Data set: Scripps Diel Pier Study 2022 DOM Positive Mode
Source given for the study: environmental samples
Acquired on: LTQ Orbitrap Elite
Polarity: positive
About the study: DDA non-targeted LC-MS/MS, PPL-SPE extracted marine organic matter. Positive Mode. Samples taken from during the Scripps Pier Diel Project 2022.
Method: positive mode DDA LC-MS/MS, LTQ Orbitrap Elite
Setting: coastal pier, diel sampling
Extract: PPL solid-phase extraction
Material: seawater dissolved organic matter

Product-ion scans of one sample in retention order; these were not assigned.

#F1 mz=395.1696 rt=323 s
strong (>30%): 395.1675
medium (5-30%): 363.1561 383.9984 335.1642 377.2491
weak (<5%): 385.0062 363.1935 96.9626 171.1175 130.1189 126.8923 102.8772 124.0286 146.1192 146.1851 185.0379 295.1391 190.9664

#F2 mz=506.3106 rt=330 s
strong (>30%): 506.3135 110.0958 488.2991
medium (5-30%): 432.3094
weak (<5%): 470.2892 478.3143 180.1382 414.3034 152.1431 488.2397 126.0915 287.1073 460.3062 73.9343 118.0446 337.6934 456.5523 98.8964

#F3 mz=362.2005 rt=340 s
strong (>30%): 298.2005
medium (5-30%): 319.9321 330.1378 280.1914 344.1903 192.0698 242.0814 330.1741 261.0662 226.0832 302.1012 81.0776 252.8336 104.9112 174.1046 89.8929

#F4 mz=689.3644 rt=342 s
strong (>30%): 689.3623 601.3461
medium (5-30%): 176.1064 602.3486
weak (<5%): 206.1165 234.1121 177.1128 330.8476 522.8595 61.0503 408.3082

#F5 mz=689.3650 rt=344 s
strong (>30%): 689.3663
medium (5-30%): 601.3475 176.1065
weak (<5%): 206.1164 316.2188 65.8820 287.0396 121.9490 334.9019 56.8943 628.7582 215.1606 302.2833 382.3330 661.2979 54.0382 59.9192

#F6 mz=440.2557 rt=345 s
strong (>30%): 408.2286
medium (5-30%): 422.1656 236.1629
weak (<5%): 422.2093 154.0847 366.1475 408.1540 408.1712 281.1558 111.9457 382.1367 244.2421 386.1893 119.0844 130.1367 130.1209 120.8653 63.9901

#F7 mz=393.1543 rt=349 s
strong (>30%): 393.1505
medium (5-30%): 383.9986
weak (<5%): 361.1349 325.2477 257.1833 302.0285 361.1912 333.0995 152.8599 333.1398 378.1063 286.7610 66.9406 385.0005 227.0725 189.1223 349.1653 322.1010

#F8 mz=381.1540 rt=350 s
strong (>30%): 246.1843 321.1106
medium (5-30%): 353.1412 119.0842 331.1201 167.0697 345.2242 353.1841 105.0689 299.0969 193.0854 183.9434 289.0810 73.0210 152.9269 179.2036 321.1512 116.9236

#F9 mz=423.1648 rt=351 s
strong (>30%): 331.0440 359.0372 351.1602 387.1365 391.0651
medium (5-30%): 323.0398 405.1547 253.0862 263.0192 266.1505 363.0691 56.0215 114.0822 240.1853 175.2165 87.9809 101.8674 160.0384

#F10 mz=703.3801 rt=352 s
strong (>30%): 703.3793
medium (5-30%): 615.3619 190.1222 248.1276 220.1325
weak (<5%): 533.2845 307.1651 191.1284 69.9288 127.0747 658.9610 528.4660 248.2892 571.8345 201.1784 615.2803 131.1731 104.9203

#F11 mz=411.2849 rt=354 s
strong (>30%): 411.2865
medium (5-30%): 393.2731
weak (<5%): 375.2624

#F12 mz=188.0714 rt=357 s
strong (>30%): 168.0565 140.0616
medium (5-30%): 163.0536 139.0537
weak (<5%): 184.0515 166.0408 164.0613 176.0609

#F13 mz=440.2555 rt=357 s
strong (>30%): 408.2287
weak (<5%): 422.2679 348.1448 431.9998 383.4474 355.8202 216.0995 71.9958 196.0343 214.1612 52.9507 376.4111 162.9534 59.8962

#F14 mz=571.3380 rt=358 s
strong (>30%): 527.3464
medium (5-30%): 553.2405 509.3362 196.1330 450.2979 318.2421 468.3130 485.3370 178.1221 535.2307
weak (<5%): 432.2953 300.2315 168.1015 164.1075 494.2050 520.5945 437.1668 539.1974

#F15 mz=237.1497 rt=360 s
strong (>30%): 237.1471
medium (5-30%): 225.0646

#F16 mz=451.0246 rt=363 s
strong (>30%): 306.1079 50.0246 257.1546 50.0312 323.1165 299.1649
medium (5-30%): 153.1300 136.0521 401.9969 90.8751

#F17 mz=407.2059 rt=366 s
strong (>30%): 407.2115
medium (5-30%): 131.1178 389.1079 314.9891 207.2110 375.1085 104.8623 195.8020 111.9414 85.9667 261.1289 298.3612 73.0933 55.0697

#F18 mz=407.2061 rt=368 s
strong (>30%): 61.8947 282.9359 150.8122 210.0406 273.1896 218.1664 286.0910 186.1014 182.9566 59.9203

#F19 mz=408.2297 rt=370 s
strong (>30%): 408.2294
weak (<5%): 154.0860 236.1645 372.2527 164.1068 308.1772 208.1330 127.0307

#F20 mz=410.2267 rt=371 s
strong (>30%): 410.2266
weak (<5%): 154.0857 372.2517 236.1638 310.1739 164.1067 208.1325 129.0275

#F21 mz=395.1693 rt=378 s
strong (>30%): 395.1676
medium (5-30%): 335.0746 383.9985 293.0629 303.0505 295.0811 335.1623 363.1567 385.0045 321.1443 363.0712 377.2505
weak (<5%): 317.1515 367.1579 331.1278 279.1363 245.1527 331.0455

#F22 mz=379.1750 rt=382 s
strong (>30%): 379.1764
medium (5-30%): 347.1632 109.0287 305.1523 319.1592 175.1090 351.1270 301.1452 319.1292 259.0976 135.0805 139.0755 347.1311 227.1435 351.1611 333.1859 229.1226
weak (<5%): 265.1227

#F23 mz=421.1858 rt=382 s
strong (>30%): 389.1271 323.0250 403.1721 374.2104 273.3365 142.8980 176.0686 189.0607 302.0450 164.0134 60.0554 57.9129 122.1265 56.9550 72.0612 108.1204

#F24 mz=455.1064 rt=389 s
strong (>30%): 422.1697 423.1722
medium (5-30%): 187.1101 149.0944 307.2231 413.1633 350.6538 193.0996 63.9773 155.1921 108.0589 353.0951 367.2931 359.1964 395.1508 300.0707 87.0566 262.7785

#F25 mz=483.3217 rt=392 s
strong (>30%): 466.3130 467.3179 483.3190
medium (5-30%): 465.5533 353.2027 77.8754 353.1546 56.0246 241.2862 80.0842 108.9283 132.8976 361.9895 378.3856 311.1793 68.0618 99.1120

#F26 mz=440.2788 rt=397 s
strong (>30%): 440.2786
medium (5-30%): 408.2302
weak (<5%): 432.0017 363.1459 408.1552 422.2722 302.1063 287.8995 394.2125 373.1660 285.8461 366.1511 288.1968 247.8377 345.1319 268.1752 152.9734 57.9483

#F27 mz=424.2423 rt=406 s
strong (>30%): 424.2427
weak (<5%): 310.1742 168.1017 164.1066 386.2677 387.2718 250.1802 309.1805 222.1486 129.0275

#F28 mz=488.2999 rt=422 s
strong (>30%): 488.2960 470.2880
medium (5-30%): 110.0959 414.2993
weak (<5%): 470.2260 150.1271 480.0041 156.1011 330.2427 452.2794 460.3080 423.9304 456.1634 325.0451 200.1272 121.1009 121.0009 265.1003

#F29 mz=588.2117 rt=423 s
strong (>30%): 196.1326
medium (5-30%): 136.1115 569.3564
weak (<5%): 570.3633 178.1223 196.1101 528.1918 166.1229

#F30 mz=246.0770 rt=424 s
strong (>30%): 204.0650 246.0739 232.0599
medium (5-30%): 231.1169 222.0458

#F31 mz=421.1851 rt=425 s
strong (>30%): 421.1871
weak (<5%): 407.9989 389.1628 329.1436 389.1197 361.1351 409.0006 361.1739 254.1572 311.1292 123.1619 227.8094 185.0376 347.1582 193.9433 84.0252 131.1729 53.9904

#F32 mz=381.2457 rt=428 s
strong (>30%): 381.2442
medium (5-30%): 77.0445 208.0452 170.0514 85.0846 116.0937 215.0096 115.9567 93.0694 92.9790 57.0875

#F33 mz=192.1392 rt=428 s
strong (>30%): 192.1375
medium (5-30%): 119.0487
weak (<5%): 100.0753 160.0499

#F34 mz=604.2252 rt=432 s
strong (>30%): 210.1482 136.1116 211.1515
medium (5-30%): 604.2264 137.1148
weak (<5%): 67.0258 447.2401 226.1457 174.9458 486.0153 103.0522 258.1475 87.9448 159.1471 241.2643 251.1254 118.8337 248.7201

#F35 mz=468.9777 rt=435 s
strong (>30%): 468.9772
medium (5-30%): 174.0673 169.0130
weak (<5%): 175.0749 186.0157 326.9511 342.0725 300.9713 176.0789 324.0627

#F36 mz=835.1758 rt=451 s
strong (>30%): 557.1102 431.0787 427.0840 561.1050 835.1729 301.0523 687.1364 558.1136
medium (5-30%): 413.0684 297.0575 283.0418 562.1081 428.0879 432.0819 688.1407 543.0952 691.1303 414.0724

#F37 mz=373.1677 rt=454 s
strong (>30%): 373.1632
medium (5-30%): 341.1378 313.1440 103.0573 313.1793 133.1010 173.1317 355.1914 157.0674 355.1537 253.1219 131.0846 105.0691 281.1532 295.1309 121.1004 159.1160
weak (<5%): 341.1739

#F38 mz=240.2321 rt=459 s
strong (>30%): 240.2318
weak (<5%): 183.1739

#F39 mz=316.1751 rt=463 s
strong (>30%): 256.1358 284.1327 256.0976 284.0969 212.1434 171.1166 298.1505
medium (5-30%): 270.1558 242.1236 298.1847 288.1627 205.1229 270.1203 297.0364 235.0957 292.0300 256.0704 274.1115

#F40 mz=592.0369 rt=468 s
strong (>30%): 372.1480 592.0350 374.1451
medium (5-30%): 258.1247 454.0714 574.0248 354.1383
weak (<5%): 429.9906 96.0802 260.1216 240.1142 411.9801 556.0670 373.1527 336.1293 204.1380 110.0963 336.1681

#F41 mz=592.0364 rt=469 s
strong (>30%): 372.1478 592.0347 374.1451
medium (5-30%): 258.1246 454.0719 574.0242 354.1378
weak (<5%): 411.9796 240.1147 260.1217 96.0804 429.9897 452.0727 204.1387 373.1497 356.1335 302.0746 336.1723

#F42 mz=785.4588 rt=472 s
strong (>30%): 785.4575
medium (5-30%): 725.4348 437.0174
weak (<5%): 767.4549 224.9222 640.0253 367.4124 728.6662 299.7816 689.4230 598.2509 191.7727 53.9604 137.1733 369.3063 435.3870 57.9060

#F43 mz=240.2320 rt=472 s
strong (>30%): 240.2317
weak (<5%): 183.1742

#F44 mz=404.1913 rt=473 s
strong (>30%): 137.0587 165.0544 261.0753 128.0801 324.6980 278.8013 87.9788
medium (5-30%): 203.8705 96.8936 95.0381 252.8372

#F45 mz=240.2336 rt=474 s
strong (>30%): 240.2315
weak (<5%): 183.1735 212.1157 225.0919

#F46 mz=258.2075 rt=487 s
strong (>30%): 214.0407 238.0408 242.0358 228.0561 222.0460
medium (5-30%): 190.0408 250.0405 246.0481 226.1796 234.0446 198.0457 256.0514 243.1149 233.0383 156.0563 226.0408 218.0357 232.0517

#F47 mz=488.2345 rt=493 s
strong (>30%): 488.2326 384.2288
medium (5-30%): 366.2181 470.2212
weak (<5%): 156.1014 480.0001 414.1964 434.2458 206.8037

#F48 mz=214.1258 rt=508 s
strong (>30%): 214.1257 102.0002

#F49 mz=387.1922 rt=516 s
strong (>30%): 331.1296
medium (5-30%): 175.0151 275.0673 327.1609 231.0776
weak (<5%): 327.1971 369.2083 355.1556 355.1931 83.0486 267.1374 327.1251 309.1504 295.1345 309.1858 331.0802 313.1779 281.1523

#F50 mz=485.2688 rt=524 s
strong (>30%): 285.2416 449.3082 53.9162
medium (5-30%): 139.0150 479.9949 448.3018 346.2451 213.0517 53.9202 110.0958 53.9121
weak (<5%): 345.2422 182.8621

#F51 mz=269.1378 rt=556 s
strong (>30%): 249.0326 209.1314 263.0486 257.0373 209.0993 241.1183 227.1429 251.1427 241.1569 245.0357 195.1169 225.0326 254.1081 227.1069 235.0544 223.1482
medium (5-30%): 251.1058 209.1154

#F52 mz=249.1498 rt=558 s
strong (>30%): 229.0644 243.0797 234.1021
medium (5-30%): 221.1317 221.0947 234.1395 224.0619 207.1161 219.0798 209.1070 237.0706

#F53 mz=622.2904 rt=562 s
strong (>30%): 524.3116 622.2872
medium (5-30%): 506.3012 604.2769
weak (<5%): 488.2927 156.1014 586.2754 530.2416 161.2093 584.1938 286.7885 212.8868 261.0535 127.1710 539.7032 384.2967 258.7413 302.1742

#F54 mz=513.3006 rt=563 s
strong (>30%): 313.2726 513.3047
medium (5-30%): 139.0149 213.0515
weak (<5%): 433.2714 184.0730 201.0340 314.2762 177.0302 109.1007 95.0839 239.2353 195.0394 121.0662 57.0324 504.0023 257.2457 81.0684

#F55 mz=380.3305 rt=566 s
strong (>30%): 380.3298
weak (<5%): 195.0570 241.1582

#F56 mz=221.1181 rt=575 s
strong (>30%): 215.0486 211.0535 201.0327 187.0537 197.0378
medium (5-30%): 191.0485 163.0537 173.0379 219.0435 185.0377 209.0384 177.0328 206.1083 193.1004 196.0306 209.0593 153.0324 167.0488

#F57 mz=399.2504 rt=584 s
strong (>30%): 399.2562
medium (5-30%): 321.2202 199.0728 367.2265 232.1885 339.1945 367.1895 231.1863 271.1695 95.0849 325.1793 215.1429 381.2421 197.1327 325.2159 107.0847 133.1003 159.1158

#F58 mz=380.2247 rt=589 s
strong (>30%): 229.1580 215.1424 247.1686 75.0259 380.2284 289.1791 300.1947 173.0955
medium (5-30%): 257.1531 187.1476 172.0876 348.1978 261.1844 173.1320 159.0800 201.1631 306.1873 332.2212

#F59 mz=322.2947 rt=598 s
strong (>30%): 322.0762
medium (5-30%): 322.1247
weak (<5%): 322.1852 321.0636 322.2217 322.0021

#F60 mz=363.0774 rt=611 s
strong (>30%): 363.0769
weak (<5%): 281.1535 212.9727 348.0529 264.1503
